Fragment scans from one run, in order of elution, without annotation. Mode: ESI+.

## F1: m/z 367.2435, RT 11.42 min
157.131 (236), 171.131 (185), 183.073 (167), 185.103 (268), 187.146 (311), 199.134 (165), 211.139 (309), 213.111 (263), 215.160 (337), 223.058 (180), 225.148 (459), 227.177 (999), 228.134 (242), 229.202 (510), 239.174 (244), 251.166 (342), 253.148 (321), 255.209 (190), 265.187 (240), 266.166 (174), 267.173 (392), 268.225 (172), 305.199 (253), 307.182 (384), 319.215 (299), 321.210 (942), 347.212 (515), 349.222 (756)

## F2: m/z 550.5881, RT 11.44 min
183.970 (40), 215.080 (54), 222.101 (39), 236.066 (282), 237.115 (51), 258.146 (50), 266.324 (43), 293.119 (42), 294.115 (127), 295.132 (38), 343.141 (66), 393.273 (124), 425.132 (47), 438.284 (318), 439.286 (131), 448.362 (74), 461.229 (47), 465.160 (75), 467.149 (54), 505.238 (73), 517.924 (44), 531.262 (111), 532.018 (58), 532.382 (130), 533.224 (999), 534.215 (245), 535.238 (57), 541.372 (54)

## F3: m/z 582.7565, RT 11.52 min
245.003 (20), 328.189 (38), 423.503 (22), 469.253 (22), 470.307 (63), 537.308 (27), 546.492 (999), 547.471 (583), 548.471 (178), 553.334 (21), 563.469 (245), 564.452 (499), 565.406 (157), 566.366 (94)

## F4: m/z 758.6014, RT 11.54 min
324.167 (26), 420.309 (105), 421.305 (23), 422.319 (60), 440.211 (26), 502.132 (51), 694.320 (22), 696.464 (36), 697.499 (26), 712.452 (20), 722.414 (56), 738.499 (132), 739.428 (36), 740.440 (999), 741.412 (554), 742.517 (62)

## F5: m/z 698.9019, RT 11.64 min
209.097 (75), 227.011 (69), 239.098 (54), 243.070 (79), 244.033 (60), 245.144 (531), 246.105 (86), 259.052 (85), 277.146 (105), 278.109 (62), 295.064 (190), 297.066 (55), 337.161 (275), 338.205 (94), 339.126 (65), 353.050 (75), 354.223 (110), 355.144 (999), 356.159 (197), 357.173 (59), 442.305 (73), 454.338 (51), 659.474 (63), 664.452 (62), 679.335 (120), 680.409 (430), 681.397 (159), 682.401 (117)

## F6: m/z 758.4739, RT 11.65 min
266.239 (46), 294.249 (25), 339.221 (25), 340.193 (49), 404.406 (70), 420.308 (242), 421.266 (84), 422.334 (161), 423.213 (30), 440.215 (152), 441.334 (33), 478.313 (26), 484.227 (41), 502.219 (139), 503.216 (48), 680.358 (59), 694.398 (59), 695.434 (42), 696.507 (54), 698.402 (31), 710.402 (126), 711.328 (34), 712.558 (43), 722.442 (40), 738.417 (139), 739.456 (73), 740.406 (999), 741.453 (460)

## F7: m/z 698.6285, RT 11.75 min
209.077 (100), 243.115 (105), 244.150 (109), 245.079 (486), 295.166 (341), 309.120 (88), 337.173 (319), 338.147 (223), 353.118 (194), 354.057 (93), 355.147 (999), 356.120 (168), 356.300 (94), 382.359 (142), 424.236 (115), 442.173 (132), 442.354 (100), 584.595 (92), 660.442 (115), 661.314 (126), 662.388 (124), 663.352 (104), 678.475 (403), 679.345 (456), 680.392 (736), 681.365 (512), 681.490 (120), 682.450 (194)

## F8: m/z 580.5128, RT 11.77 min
245.202 (29), 264.118 (32), 265.087 (25), 301.135 (61), 302.247 (31), 375.154 (33), 468.222 (72), 468.472 (24), 469.198 (33), 484.033 (27), 518.459 (26), 532.368 (37), 533.353 (999), 534.398 (268), 535.410 (62), 536.298 (30), 545.114 (24), 546.496 (505), 551.309 (66), 551.476 (49), 552.278 (262), 552.434 (47), 553.317 (45), 561.270 (122), 562.475 (928), 563.111 (32), 563.471 (302), 564.477 (145)

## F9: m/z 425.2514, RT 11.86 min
183.105 (46), 205.032 (70), 215.221 (143), 223.088 (62), 245.101 (364), 246.034 (83), 261.137 (47), 265.099 (105), 277.171 (102), 283.160 (62), 291.229 (47), 299.102 (56), 301.156 (95), 302.199 (64), 305.175 (110), 319.176 (491), 320.156 (109), 347.238 (172), 363.144 (48), 365.239 (55), 371.243 (333), 372.265 (96), 389.236 (999), 390.242 (355), 405.309 (82), 407.253 (657), 408.249 (156), 423.231 (98)

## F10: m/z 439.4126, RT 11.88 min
186.102 (58), 227.041 (64), 233.064 (75), 239.118 (130), 245.083 (76), 296.158 (84), 313.094 (68), 314.138 (54), 315.126 (86), 331.984 (59), 333.083 (64), 341.348 (52), 351.191 (54), 353.096 (61), 357.221 (62), 376.240 (57), 377.268 (162), 380.294 (59), 393.194 (975), 394.252 (378), 395.274 (170), 403.183 (56), 407.300 (108), 410.240 (72), 420.255 (307), 421.233 (999), 422.353 (438), 423.325 (62)

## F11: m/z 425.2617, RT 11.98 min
229.136 (200), 230.131 (58), 239.153 (44), 241.069 (72), 257.105 (112), 261.086 (43), 265.157 (61), 267.122 (43), 279.131 (66), 281.094 (211), 297.111 (79), 299.140 (93), 321.186 (45), 325.182 (42), 327.168 (42), 335.219 (46), 349.211 (48), 365.227 (44), 382.214 (79), 383.131 (72), 385.163 (52), 387.315 (62), 389.274 (72), 405.248 (999), 406.274 (356), 407.258 (206), 408.186 (51), 423.208 (95)

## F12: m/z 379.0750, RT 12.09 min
131.146 (100), 133.110 (103), 145.087 (236), 157.025 (103), 159.095 (276), 161.080 (203), 185.147 (187), 187.111 (109), 195.166 (175), 199.142 (187), 213.141 (119), 239.140 (240), 251.215 (108), 253.145 (999), 254.068 (131), 255.113 (150), 267.122 (267), 271.176 (104), 281.169 (153), 283.231 (229), 293.177 (447), 295.191 (475), 297.201 (108), 309.221 (656), 310.245 (277), 337.308 (91), 359.086 (90), 361.214 (136)

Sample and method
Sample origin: Fungi
Instrument: amaZon X
Preparation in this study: Crude extracts of fungal strains in pure culture analysed by UPLC-ESI-MS/MS on an amaZon X ion trap.
Setting: root endosphere isolate
Material: crude extract of pure fungal culture
Method: UPLC-ESI-MS/MS, amaZon X
Dataset: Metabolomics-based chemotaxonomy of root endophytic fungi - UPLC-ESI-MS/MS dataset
